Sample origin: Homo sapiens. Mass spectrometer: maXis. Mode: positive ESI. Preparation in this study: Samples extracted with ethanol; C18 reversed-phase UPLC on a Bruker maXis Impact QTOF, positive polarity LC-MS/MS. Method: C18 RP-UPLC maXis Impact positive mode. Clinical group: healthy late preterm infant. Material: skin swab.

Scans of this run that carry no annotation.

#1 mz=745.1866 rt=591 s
Mass: 745.184; 337.111; 526.363; 475.294; 409.774
int: 100.0; 5.6; 4.9; 4.7; 4.5

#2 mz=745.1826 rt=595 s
Mass: 745.185; 117.091; 525.366; 233.175; 175.133; 157.124
int: 100.0; 6.2; 5.0; 4.3; 4.1; 3.7

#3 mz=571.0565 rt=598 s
Mass: 571.057; 174.073; 203.091; 337.099; 262.140; 175.073; 232.114; 209.032; 204.090
int: 100.0; 7.0; 5.8; 4.2; 3.5; 3.5; 3.2; 2.8; 2.6

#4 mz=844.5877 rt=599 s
Mass: 844.588; 505.334; 117.094; 679.466; 175.133; 563.388; 186.127; 389.252; 447.298; 621.428; 337.108; 233.176; 622.427; 503.324
int: 100.0; 1.9; 1.8; 1.5; 1.3; 1.2; 1.2; 1.2; 1.2; 1.1; 1.1; 1.0; 1.0; 0.9

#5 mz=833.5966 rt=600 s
Mass: 447.296; 563.381; 389.254; 117.092; 505.337; 679.467; 621.421; 186.126; 175.133; 737.508; 795.549; 157.124; 233.176; 680.469
int: 100.0; 99.8; 97.6; 95.7; 90.0; 71.1; 67.8; 64.8; 64.6; 62.3; 47.8; 45.1; 44.4; 43.2

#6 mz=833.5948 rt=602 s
Mass: 389.254; 447.297; 117.093; 621.427; 505.337; 563.379; 679.469; 175.134; 737.509; 186.126; 157.104; 233.177; 115.078; 680.472
int: 100.0; 99.8; 87.2; 79.8; 76.3; 69.2; 69.2; 61.2; 47.8; 44.9; 42.9; 39.7; 35.9; 35.3

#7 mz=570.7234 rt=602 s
Mass: 570.723; 174.074; 249.063; 203.095; 175.071; 232.115; 261.130; 389.252; 563.394; 209.033; 505.344; 483.232; 423.191; 204.098
int: 100.0; 4.4; 4.1; 3.0; 2.6; 2.2; 2.2; 2.0; 1.9; 1.8; 1.8; 1.8; 1.7; 1.6

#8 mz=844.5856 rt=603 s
Mass: 844.586; 447.302; 115.077; 389.256; 679.473; 563.381; 337.114; 186.124; 117.090; 331.210; 175.136; 505.338; 157.125; 233.176
int: 100.0; 1.9; 1.8; 1.7; 1.5; 1.4; 1.4; 1.3; 1.2; 1.2; 1.2; 1.2; 1.1; 1.0

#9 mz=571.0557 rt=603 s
Mass: 571.055; 174.076; 204.095; 247.050; 262.136; 203.098; 447.304; 249.062; 115.076
int: 100.0; 6.1; 4.4; 3.7; 3.2; 3.1; 3.1; 2.5; 2.5

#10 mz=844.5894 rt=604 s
Mass: 844.588; 337.109; 679.459; 117.090; 175.132; 186.125; 389.250; 447.302; 505.334; 563.384; 157.106; 621.425
int: 100.0; 1.8; 1.6; 1.4; 1.3; 1.3; 1.2; 1.0; 1.0; 1.0; 1.0; 1.0

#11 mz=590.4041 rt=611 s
Mass: 590.403; 203.096; 175.070; 233.116; 232.119; 409.264; 505.328; 447.301; 249.066; 155.055; 174.069; 588.724; 554.402
int: 100.0; 2.9; 2.3; 1.8; 1.8; 1.6; 1.6; 1.5; 1.3; 1.0; 1.0; 1.0; 1.0

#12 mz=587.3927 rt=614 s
Mass: 558.022; 232.114; 174.073; 447.295; 261.135; 204.093; 262.132; 203.091; 423.191; 175.073; 563.386; 389.259; 117.090; 290.159
int: 100.0; 95.5; 75.0; 73.6; 58.7; 56.7; 55.1; 53.1; 49.4; 46.6; 42.4; 39.0; 36.5; 34.5

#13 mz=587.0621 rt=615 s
Mass: 558.015; 505.338; 262.136; 447.296; 174.072; 232.112; 389.255; 233.111; 117.092; 249.062; 439.297; 175.069; 203.094; 357.205
int: 100.0; 43.4; 41.5; 40.3; 38.1; 34.7; 30.5; 27.5; 26.5; 25.4; 24.6; 24.4; 24.2; 21.8

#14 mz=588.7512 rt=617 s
Mass: 558.021; 203.094; 174.073; 232.117; 117.091; 204.090; 586.051; 261.137; 331.216; 249.068; 115.075; 233.113; 155.076; 563.381
int: 100.0; 93.7; 83.8; 60.6; 54.6; 53.0; 33.0; 31.7; 29.8; 29.2; 28.6; 27.9; 27.6; 27.0

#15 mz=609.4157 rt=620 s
Mass: 609.415; 155.080; 203.094; 175.135; 409.265; 505.340; 174.072
int: 100.0; 3.0; 2.7; 2.6; 2.4; 2.2; 2.2

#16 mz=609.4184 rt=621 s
Mass: 609.415; 203.093; 174.071; 115.079; 175.137; 261.132; 232.114; 249.066; 389.251; 175.072; 233.118; 365.150; 563.372; 380.751
int: 100.0; 4.9; 3.1; 2.1; 2.0; 1.9; 1.9; 1.9; 1.9; 1.8; 1.6; 1.6; 1.4; 1.3

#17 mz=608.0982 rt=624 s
Mass: 203.096; 505.343; 232.118; 389.259; 174.072; 563.376; 597.322; 290.156; 261.133; 447.287; 467.815; 438.793; 175.071; 249.063
int: 100.0; 91.3; 75.2; 70.3; 67.1; 66.1; 64.0; 61.5; 57.3; 54.9; 50.7; 46.9; 44.1; 44.1

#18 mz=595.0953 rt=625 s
Mass: 108.087; 175.134; 117.092; 447.296; 157.125; 137.108; 389.255; 505.341; 233.176; 166.127; 99.082; 563.381; 87.047; 115.076
int: 100.0; 74.6; 73.5; 60.4; 60.0; 47.0; 44.2; 43.5; 36.6; 36.4; 35.5; 32.9; 31.5; 28.4

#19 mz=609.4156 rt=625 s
Mass: 609.415; 174.074; 447.297; 203.095; 261.134; 505.342; 563.383; 117.093; 496.334; 175.072; 204.091; 233.112; 389.252; 448.299
int: 100.0; 2.1; 2.0; 1.8; 1.8; 1.6; 1.4; 1.2; 1.1; 1.1; 1.1; 1.0; 0.9; 0.9

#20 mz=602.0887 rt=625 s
Mass: 447.296; 409.269; 438.289; 467.314; 389.254; 380.249; 505.339; 351.227; 117.093; 496.334; 438.793; 175.134; 380.750; 563.378
int: 100.0; 78.9; 77.4; 76.7; 65.6; 55.7; 55.7; 41.8; 40.6; 40.4; 36.5; 35.8; 33.5; 32.5

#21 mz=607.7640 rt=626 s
Mass: 174.074; 447.300; 203.096; 563.385; 232.114; 389.252; 261.134; 117.092; 249.065; 175.071; 155.082; 262.128; 505.340; 233.112
int: 100.0; 62.9; 57.1; 52.0; 43.8; 40.5; 39.0; 32.8; 30.4; 28.0; 27.3; 26.7; 25.5; 24.3

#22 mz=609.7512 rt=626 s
Mass: 609.750; 174.073; 447.293; 175.070; 262.137; 389.253; 232.116; 203.093; 204.092; 505.337; 117.094; 563.381; 496.330; 249.065
int: 100.0; 2.1; 1.9; 1.6; 1.5; 1.5; 1.4; 1.2; 1.2; 1.2; 1.1; 1.1; 1.0; 0.9

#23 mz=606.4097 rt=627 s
Mass: 174.074; 203.096; 447.292; 117.093; 232.114; 467.311; 505.336; 448.300; 389.248; 409.269; 390.260; 261.135; 175.072; 503.321
int: 100.0; 88.0; 68.8; 67.9; 62.9; 55.8; 52.1; 50.2; 44.6; 44.4; 41.6; 41.4; 40.5; 38.8

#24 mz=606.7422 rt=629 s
Mass: 174.073; 232.115; 447.294; 563.379; 389.251; 203.092; 438.291; 233.108; 262.137; 261.137; 204.096; 467.305; 249.066; 467.815
int: 100.0; 69.3; 56.0; 55.1; 48.4; 47.9; 42.2; 40.1; 37.8; 37.3; 36.9; 36.9; 36.2; 35.5

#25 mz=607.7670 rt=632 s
Mass: 174.073; 261.134; 175.070; 117.090; 447.296; 331.209; 249.064; 203.094; 175.136; 389.258; 380.253; 262.134; 87.045; 59.054
int: 100.0; 99.4; 82.7; 76.9; 76.3; 74.4; 69.2; 64.7; 62.8; 60.3; 55.1; 54.5; 51.3; 50.6

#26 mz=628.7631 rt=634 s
Mass: 628.762; 117.092; 203.092; 389.254; 174.074; 563.386; 621.433; 232.115; 447.297; 505.340; 438.289; 467.307; 286.883; 503.322
int: 100.0; 2.6; 2.4; 2.2; 2.1; 1.9; 1.8; 1.8; 1.7; 1.7; 1.4; 1.3; 1.2; 1.1

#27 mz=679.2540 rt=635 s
Mass: 365.139; 337.106; 366.140; 677.412; 338.111; 365.091; 290.879; 252.864; 288.882; 243.102; 677.366
int: 100.0; 45.8; 24.7; 10.7; 7.3; 5.5; 4.9; 4.6; 4.2; 3.4; 3.4

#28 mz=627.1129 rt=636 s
Mass: 624.037; 625.038; 563.375; 447.296; 174.071; 505.345; 621.422; 232.118; 389.253; 438.291; 624.390; 203.093; 623.037; 313.200
int: 100.0; 15.7; 11.1; 10.2; 10.1; 10.0; 8.6; 8.5; 8.4; 8.3; 8.3; 8.1; 7.7; 7.4

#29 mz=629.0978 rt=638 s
Mass: 629.098; 447.296; 621.429; 505.340; 409.274; 563.379; 389.255; 174.075; 232.115; 467.813; 117.092; 438.297; 496.330; 467.312
int: 100.0; 3.1; 2.3; 1.9; 1.8; 1.8; 1.8; 1.6; 1.6; 1.3; 1.2; 1.2; 1.2; 1.1

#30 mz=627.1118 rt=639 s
Mass: 624.038; 447.295; 625.038; 389.254; 380.249; 623.032; 203.095; 621.420; 496.331; 438.292; 542.015; 261.138; 505.342; 232.116
int: 100.0; 20.4; 15.9; 14.0; 12.5; 12.2; 12.1; 11.4; 11.3; 10.9; 10.6; 9.2; 9.2; 9.0
